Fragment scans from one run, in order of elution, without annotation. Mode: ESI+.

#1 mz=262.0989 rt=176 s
strong (>30%): 143.0794 156.0306 203.0557 204.8939 205.0874 207.0878 217.0776 218.0872 219.0845 220.0949 246.0729

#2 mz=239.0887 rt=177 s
strong (>30%): 166.9836 210.0030
medium (5-30%): 98.9756 111.0627 120.0815 136.0190 144.0443 148.0584 152.0168 165.9748 167.9903 168.9813 177.0297 180.9966 196.0931 208.1080 211.9890 219.9834 239.0876
weak (<5%): 169.9764 213.2109 223.1152

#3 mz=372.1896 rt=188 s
strong (>30%): 132.0795 201.1399
medium (5-30%): 97.9926 102.0924 105.0775 128.0958 129.0748 130.0625 163.1340 188.9563 211.0284 212.9801 229.9174 245.9346 253.1511 257.1216 267.1257 270.0874 271.9185 290.9200 301.0864 332.9405

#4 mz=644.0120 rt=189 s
strong (>30%): 602.0181 644.0104
medium (5-30%): 173.1218 181.1348 201.1301 244.1329 252.0871 308.9907 347.1223 377.2065 418.0080 432.0648 441.0792 549.2719 562.0276 582.0139 597.9451 603.0208 604.0334 622.0264 639.9684 641.1853

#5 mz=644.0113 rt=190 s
strong (>30%): 602.0214
medium (5-30%): 126.0189 127.0838 176.0321 183.9525 206.9691 273.0511 353.9640 354.8455 373.0476 382.0913 395.1357 395.2324 456.0460 518.0019 555.9384 582.0020 599.9393 603.0181 617.9785 618.0287 644.0084

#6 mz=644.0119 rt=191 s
strong (>30%): 602.0261 639.9611 644.0095
medium (5-30%): 214.9131 217.1200 253.9691 297.9834 310.9935 349.1407 408.9369 425.8322 427.2688 438.1113 512.9517 518.0226 539.0604 549.2754 603.0425 617.9944 619.9856 637.9775 641.0272

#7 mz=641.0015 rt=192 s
strong (>30%): 602.0172
medium (5-30%): 142.0754 163.0638 227.9992 246.1731 249.1064 296.1537 319.0636 320.9989 322.9754 324.1615 329.9495 405.0069 432.9635 474.1808 540.0126 542.0009 601.9456 603.0142 622.0294 631.3172 640.9992

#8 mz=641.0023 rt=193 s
strong (>30%): 602.0187
medium (5-30%): 98.9795 128.0713 218.9028 239.0454 245.9888 292.9752 315.1821 412.9833 446.1360 455.2976 455.9843 481.7282 527.2568 529.6889 557.9406 563.8854 601.9404 603.0278 619.9597 624.0175 641.0003

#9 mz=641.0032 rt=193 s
strong (>30%): 602.0147
medium (5-30%): 125.9886 133.0833 151.0975 175.0938 215.1394 221.1350 328.6792 353.9624 464.1951 469.0457 478.0183 501.9425 506.3108 537.6754 540.0057 577.2178 582.0131 592.3777 603.0302 619.9677 641.0077

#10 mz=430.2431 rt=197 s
strong (>30%): 159.0641 216.1225
medium (5-30%): 102.0896 115.0364 123.1165 217.1249 242.1417 430.2437
weak (<5%): 99.0418 116.0404 124.1128 130.0511 160.0628 176.0989 298.2001

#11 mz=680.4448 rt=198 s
strong (>30%): 133.0837 177.1114 270.1407 635.3743 680.4412
medium (5-30%): 178.1168 213.0954 236.0730 265.1640 267.0011 288.9266 308.0050 309.2039 314.1725 320.1431 341.1067 386.1373 391.9482 553.0867 622.0525 636.3802 660.9659

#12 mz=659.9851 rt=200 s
strong (>30%): 657.3641
medium (5-30%): 120.0783 171.1107 252.1422 285.0345 323.0163 324.1848 344.9758 432.1092 455.2399 525.1935 539.9918 553.8947 582.0201 583.0143 602.0188 646.9844 657.5148 658.3759
weak (<5%): 359.0006 518.2211 606.0316

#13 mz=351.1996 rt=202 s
strong (>30%): 124.0745 131.0666 132.0814 133.0596 133.0875 157.0796 159.0585 175.0986 177.1070 179.0453 204.0847 205.0981 215.0286 222.1400 232.0774 251.9544 261.1147 288.9242 332.1192
medium (5-30%): 221.1389 335.9202

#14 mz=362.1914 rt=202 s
strong (>30%): 359.1775 359.6861 362.1902
medium (5-30%): 119.0457 145.0232 180.0735 187.0011 212.1027 218.0917 247.0654 249.1042 251.1149 263.0803 263.1558 287.1463 298.2357 301.0904 303.1294 337.1684 337.6708 339.1663 360.1757

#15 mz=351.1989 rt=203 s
strong (>30%): 120.0441 133.0888 146.0960 152.0156 152.0726 159.0725 181.1077 185.1261 194.0302 197.1365 201.0903 207.1017 211.1912 217.1046 219.0589 263.1349 292.0677 306.7523 317.1299 338.1234
medium (5-30%): 347.1797

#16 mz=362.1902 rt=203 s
strong (>30%): 121.0991 151.0750 157.0851 183.0906 187.0551 209.0248 215.0384 218.1012 222.0905 223.9412 244.0816 287.1429 300.1198 301.1017 320.1016 326.9843 347.1682 359.1837 362.1949
medium (5-30%): 211.1009 254.0973 277.0138

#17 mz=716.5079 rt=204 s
strong (>30%): 602.0224 641.0096 679.9830 697.9918
medium (5-30%): 216.1300 279.0465 314.1663 317.9114 398.9997 415.2108 416.0650 474.9706 509.0997 557.9489 562.5478 603.0258 604.0395 622.0143 637.1055 641.5112 680.9501 714.3804

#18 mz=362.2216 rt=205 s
strong (>30%): 102.0689 133.0866 177.1140
medium (5-30%): 97.9878 102.0943 119.0503 124.0723 132.0845 133.1358 135.0877 163.1082 167.0367 206.0729 207.0590 221.1347 249.0763 265.0826 324.1245 328.1855 336.1999 337.9576 351.0904

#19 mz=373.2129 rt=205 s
strong (>30%): 133.0864 177.1124 221.1392
medium (5-30%): 120.0800 166.0880 178.0528 199.0884 229.0818 233.0827 243.1256 263.0928 266.1680 269.9809 290.9797 293.1112 311.9598 312.0934 318.9821 336.0125

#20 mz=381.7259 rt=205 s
strong (>30%): 133.0840 177.1088 221.1389 240.1122 262.1321 347.1324
medium (5-30%): 122.0635 135.0936 145.0232 175.0645 177.1487 178.1132 196.0886 199.0914 218.0975 277.0901 278.1730 329.6639 335.1386 347.1852 359.1773 371.0276

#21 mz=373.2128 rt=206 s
strong (>30%): 133.0820 134.0820 144.0752 153.1244 207.9907 221.1387 268.1176 279.9690 280.9814 290.9778 299.9854 310.9783 316.0883 340.1899
medium (5-30%): 124.0148 196.1329 207.1235 216.0275 265.1638 271.0519 321.0799 366.9443

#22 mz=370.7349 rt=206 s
strong (>30%): 120.9788 133.0839
medium (5-30%): 130.0864 148.0059 155.0818 156.1358 163.0747 176.0163 177.1120 178.1128 180.0942 233.0658 247.0182 250.9885 251.0762 271.9316 291.9394 299.9921 308.7686 319.9926 342.7411

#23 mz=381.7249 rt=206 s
strong (>30%): 113.0580 133.0861 134.0855 135.0900 144.0771 177.1091 205.0965 240.1105 250.1162 321.1000
medium (5-30%): 189.0454 202.1049 207.0513 227.1019 263.1081 273.1483 279.1079 284.1424 347.1696 359.1722 359.6741 363.2888

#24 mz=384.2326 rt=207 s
strong (>30%): 102.0693 124.0776 132.0777 133.0816 146.0900 177.1055 211.1404 226.1143 255.1370 381.6979 382.1927
medium (5-30%): 223.0864 227.1387 248.0865 253.0886 259.1716 295.2132 299.0121 299.9174 302.0446 302.0873 331.2128

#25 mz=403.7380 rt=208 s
strong (>30%): 133.0843 144.0757 177.1106 196.0891 240.1128 262.1203 284.1326 381.1911
medium (5-30%): 102.0659 139.0519 166.0861 174.0737 218.0959 221.1335 249.1190 277.0952 337.6695 341.9955 367.0219 393.1688

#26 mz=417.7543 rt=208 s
strong (>30%): 100.0764 131.0710 133.0850 144.0860 144.1001 146.0915 148.9022 151.1117 168.0001 181.0852 195.1161 204.0758 241.0782 242.0204 245.1164 250.1014 282.1355 287.1451 305.0641 337.1585 373.1911 387.1916

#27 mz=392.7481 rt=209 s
strong (>30%): 112.1106 133.0863 177.1086 300.9844
medium (5-30%): 110.9850 149.0143 177.0656 195.1227 202.1119 211.1389 212.0969 228.1517 269.9705 279.9764 286.1672 297.1131 332.1871 332.2297 351.1706 391.2210

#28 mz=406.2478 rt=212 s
strong (>30%): 133.0834 146.0892 177.1080
medium (5-30%): 102.0665 105.0479 111.0721 117.0860 124.0777 151.0986 165.0025 189.9591 195.1246 214.0890 223.0926 224.9172 234.0826 243.1516 259.1024 315.1024 317.1679 344.1240 403.2072

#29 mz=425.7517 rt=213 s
strong (>30%): 101.0527 131.0707 133.0854 133.1052 144.0739 145.1021 154.0926 156.1051 177.1145 196.0891 199.1233 218.1492 221.1336 229.0426 243.1244 262.1376 310.1275 328.1690 335.0380 383.2368 401.1819 409.1657

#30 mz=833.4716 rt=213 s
strong (>30%): 833.4717
medium (5-30%): 117.0882 151.0890 180.8939 190.9138 209.0739 270.1039 340.1749 341.0877 349.1785 361.1876 379.1591 435.0118 468.6516 470.8188 500.8444 641.7781
weak (<5%): 230.1165 402.9576 564.2197 637.2852 673.3731

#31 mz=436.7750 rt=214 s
strong (>30%): 133.0851 177.1118
medium (5-30%): 124.0822 133.0412 134.0897 144.0696 151.0929 175.0941 200.0423 211.0690 221.1348 253.2263 267.1496 271.0426 283.1858 302.1263 309.2000 313.1034 323.1676 339.1196 375.2061 419.2258

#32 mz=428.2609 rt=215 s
strong (>30%): 102.0678 133.0855
medium (5-30%): 115.0731 124.0792 131.0684 177.1093 219.1810 221.1221 229.0377 239.1504 259.1135 291.0393 291.1082 305.3721 313.2181 314.1580 323.1887 327.0975 346.1670 348.2268 349.1349 385.0533

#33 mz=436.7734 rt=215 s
strong (>30%): 102.0668 133.0848 177.1098
medium (5-30%): 124.0757 177.0596 204.8871 211.1476 221.1369 239.1505 253.2283 295.2123 300.0662 307.0574 324.7688 344.1021 373.1462 373.2410 386.1786 397.2545 400.1705 434.2560 435.2175

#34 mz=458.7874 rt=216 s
strong (>30%): 133.0849 177.1107
medium (5-30%): 130.0858 131.0753 134.0912 135.0757 144.0747 155.0929 157.0885 166.0958 178.1195 195.1320 199.1224 219.1048 221.1351 285.1049 303.1298 321.1602 336.1394 374.3970 375.1979 384.9260

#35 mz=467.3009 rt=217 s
strong (>30%): 133.0846 177.1115
medium (5-30%): 102.0658 115.0702 134.0894 140.0655 144.0724 189.0268 199.0936 221.1417 240.1090 243.1214 249.1204 251.0814 262.1261 284.1398 306.1619 321.1211 354.2085 425.7184 428.2391 447.7213

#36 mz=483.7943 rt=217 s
strong (>30%): 133.0837 177.1109 178.8973 186.0227 195.0669 213.0632 236.1173 245.0764 246.1181 254.0064 260.9977 295.1179 305.0252 316.1454 343.1057 344.1635 388.0128 414.8649 430.7383 458.2283 481.2407 482.2434

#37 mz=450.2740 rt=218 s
strong (>30%): 102.0668 133.0868
medium (5-30%): 111.0753 119.0829 136.0320 145.0961 177.1075 179.1241 195.0795 215.0534 219.1493 222.9389 255.0556 261.1076 275.9763 321.1108 335.1678 341.2306 356.1307 366.0125 368.1540 413.8692

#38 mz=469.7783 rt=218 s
strong (>30%): 133.0843 177.1118 221.1346
medium (5-30%): 124.0808 128.0701 134.0882 136.0624 144.0773 166.0896 196.0846 197.0371 218.1025 222.1525 240.1116 249.0444 262.1206 306.1502 321.1185 349.1792 391.0763 447.2392 449.0842

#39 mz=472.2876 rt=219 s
strong (>30%): 133.0863 177.1126
medium (5-30%): 102.0685 124.0799 134.0884 221.1316 469.2505
weak (<5%): 115.0747 117.0949 118.0934 122.0063 135.0962 146.0889 155.0941 157.0837 160.1148 170.0454 172.0264 275.8842 283.0324 417.0262 470.2377

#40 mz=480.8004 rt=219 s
strong (>30%): 133.0864 177.1129
medium (5-30%): 102.0669 110.0909 124.0812 131.0668 155.0957 166.0889 175.0970 188.1033 195.1057 195.1184 221.1390 239.1485 241.1404 243.1257 263.1662 265.1643 341.2451 347.1764 348.1763 435.2227

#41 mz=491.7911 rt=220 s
strong (>30%): 133.0850 177.1125 221.1355
medium (5-30%): 110.0520 111.0737 131.0683 134.0895 144.0786 199.0907 210.1175 218.0961 233.0723 239.1464 251.0797 262.1231 293.1252 305.1530 309.1798 309.2016 328.6554 437.2316 479.2492

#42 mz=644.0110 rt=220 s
strong (>30%): 602.0213 604.3317 605.3411 641.3752 642.3857 644.0069
medium (5-30%): 105.9783 130.0485 174.0712 197.1335 232.1331 355.1069 360.2461 365.0919 372.3996 403.7197 497.5472 542.2278 564.6315 582.0097 583.3185 622.0275

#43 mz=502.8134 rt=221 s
strong (>30%): 133.0856 177.1126
medium (5-30%): 102.0667 113.0598 124.0825 134.0875 135.0956 146.0899 155.0997 166.0898 175.0973 178.1176 221.1371 375.2092 469.2462
weak (<5%): 144.0781 175.0022 188.0908 195.1198 269.0938 283.1708 309.1856

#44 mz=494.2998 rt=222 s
strong (>30%): 133.0842
medium (5-30%): 102.0661 111.0693 117.0943 124.0830 131.0725 177.1105 183.9903 187.9409 204.0707 267.0507 492.2575
weak (<5%): 132.0751 135.0987 137.0555 167.0745 168.1338 221.1485 300.1646 385.6830 413.2780 475.1743

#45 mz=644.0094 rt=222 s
strong (>30%): 602.0338 644.0128
medium (5-30%): 190.0872 229.1588 260.1735 267.9608 290.9969 304.9908 312.1806 327.1381 337.1028 359.1760 371.6677 470.0730 519.0008 558.9949 602.0854 604.3160 604.8456 607.0772 640.9451 641.4667

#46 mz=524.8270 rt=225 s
strong (>30%): 133.0828 177.1094
medium (5-30%): 102.0685 131.0712 134.0867 135.1046 139.0730 166.0957 175.0903 207.0492 210.1148 221.1429 265.1671 337.2276 345.0485 391.1958 403.9864 412.4984 419.2266 463.2760 479.1986 523.2107

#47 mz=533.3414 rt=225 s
strong (>30%): 133.0860 134.0830 177.1045 221.1341
medium (5-30%): 131.0700 166.0780 175.0080 175.0898 199.1863 219.1177 232.1214 240.1035 243.1157 267.1713 294.1850 299.0601 304.9229 310.1933 359.0667 391.1903 495.1015 501.2094

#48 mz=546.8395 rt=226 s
strong (>30%): 133.0850 177.1138
medium (5-30%): 102.0636 124.0822 131.0735 134.0865 144.0778 146.0936 166.0883 221.1357 265.1655
weak (<5%): 115.0726 135.0863 177.0849 178.1152 219.1258 239.1526 309.1873 331.1706 341.2444 437.2379 463.2506

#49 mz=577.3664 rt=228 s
strong (>30%): 133.0842 177.1125
medium (5-30%): 134.0900 144.0762 166.0916 175.0950 177.0848 178.1137 188.1050 199.1028 221.1130 221.1326 239.1501 254.1408 265.1729 282.1910 283.1693 302.0978 309.1917 349.0794 435.2159 437.2441

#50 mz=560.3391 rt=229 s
strong (>30%): 133.0821 177.1116
medium (5-30%): 124.0823 133.0623 155.0965 159.1075 181.0171 203.1263 217.1176 219.1202 254.1168 257.9253 306.0313 317.8019 354.1566 367.1157 383.1531 393.1969 407.9082 410.8972 497.0904 517.2767

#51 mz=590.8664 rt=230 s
strong (>30%): 133.0838 177.1102 221.1384
medium (5-30%): 102.0679 117.0890 131.0686 136.1212 144.0741 166.0854 168.0954 178.1146 199.1247 210.1159 265.1623 283.1731 347.1588 375.0851 388.8971 481.2551
weak (<5%): 111.0746 141.0833 219.1207

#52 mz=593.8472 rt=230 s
strong (>30%): 133.0854 177.1103 221.1344
medium (5-30%): 113.0555 117.0928 130.0807 131.0755 144.0771 146.1018 151.0997 159.1068 166.0904 167.9847 178.1139 210.1203 213.1188 257.8838 259.1123 283.1760 287.1471 348.9987 567.3043

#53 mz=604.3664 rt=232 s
strong (>30%): 133.0840 177.1109
medium (5-30%): 102.0654 113.0561 115.0771 124.0809 134.0909 146.1000 155.0943 159.1028 175.0996 178.1216 179.1168 188.1062 221.1393 223.1556 283.1748 601.3450
weak (<5%): 147.0948 166.0861 353.2192 375.7479

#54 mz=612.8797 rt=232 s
strong (>30%): 133.0836 177.1103
medium (5-30%): 102.0680 117.0902 131.0732 134.0877 146.0932 155.0686 155.0967 173.0808 178.1173 190.1155 221.1411 239.1422 265.1643 283.1766 309.1879 351.1073 353.2241 393.1980 415.1349 552.8724

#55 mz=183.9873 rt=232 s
strong (>30%): 108.0014 165.9765
medium (5-30%): 122.0040 130.0361 138.9640 166.9844 167.9738 183.9862
weak (<5%): 104.0564 108.9891 113.9627 133.0001 139.9694 161.8988 164.9646

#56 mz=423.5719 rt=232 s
strong (>30%): 133.0853 177.1091 196.0900 218.0956
medium (5-30%): 100.9917 111.0703 131.0746 135.1048 147.0336 166.0844 168.1066 199.0994 207.0426 233.0593 284.1330 294.1039 319.1662 324.2222 332.1602 337.1781

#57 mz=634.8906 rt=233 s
strong (>30%): 133.0857 177.1116
medium (5-30%): 131.0705 134.0911 144.0762 146.0906 155.0951 166.0897 175.0973 178.1147 199.1290 203.1298 221.1374 222.1459 239.1460 265.1682 309.1931
weak (<5%): 124.0818 219.1165 238.1642 375.1980 482.2597

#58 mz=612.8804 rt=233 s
strong (>30%): 133.0837 177.1100
medium (5-30%): 99.9843 124.0682 188.1021 199.0974 219.1215 223.1321 241.0792 261.0722 281.1518 282.1191 291.1158 294.2244 302.0181 303.1477 309.1600 389.1390 409.1285 463.2443 464.1329 488.5473

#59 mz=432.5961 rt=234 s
strong (>30%): 102.0644 124.0804 131.0726 133.0847 177.1131
medium (5-30%): 111.0684 118.0851 159.1022 163.0186 193.0544 210.1161 233.0750 239.1109 246.1549 260.8903 284.1586 299.1353 319.1203 353.9536 375.2274 375.4362 398.9945

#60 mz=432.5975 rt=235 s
strong (>30%): 102.0632 133.0842 177.1118
medium (5-30%): 134.0770 155.0998 170.0225 174.0786 178.1147 179.1295 185.0067 207.1323 209.9731 212.9053 219.1216 225.1073 225.9851 239.0375 272.1382 390.0601 393.2095 396.7302 430.2937

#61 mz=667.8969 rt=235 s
strong (>30%): 622.0292
medium (5-30%): 124.0789 133.0844 177.1104 623.0344
weak (<5%): 144.0732 166.0872 221.1350

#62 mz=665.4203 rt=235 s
strong (>30%): 622.0293
medium (5-30%): 133.0850 144.0792 177.1097 623.0327
weak (<5%): 155.1021 166.0886 188.1030 221.1361

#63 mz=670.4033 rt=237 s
strong (>30%): 133.0842 622.0305 623.0328
medium (5-30%): 102.0654 134.0864 175.0963 177.1113 219.1220 221.1388 602.0239 624.0354
weak (<5%): 103.0679 117.0904 131.0668 146.0951 264.1645 312.6636 360.6723 503.9035 603.0221 622.1060 623.0930

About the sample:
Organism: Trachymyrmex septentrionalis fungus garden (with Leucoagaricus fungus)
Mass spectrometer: maXis
Study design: Fungus gardens of the ant Trachymyrmex septentrionalis were collected from colonies at several sites and extracted with dichloromethane-methanol. The study is a survey of fungus garden chemistry by LC-MS/MS, with solvent blanks and standard mixes as controls.
Health: healthy
Material: fungus garden
Latitude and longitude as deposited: 34.92 N, 79.35 W
Extract: dichloromethane-methanol 2:1
Method: UPLC C18 reversed phase, maXis Q-TOF, ESI positive
Setting: North Carolina (colony collection site)
Data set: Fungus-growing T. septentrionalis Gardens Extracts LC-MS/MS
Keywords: Trachymyrmex septentrionalis
MassIVE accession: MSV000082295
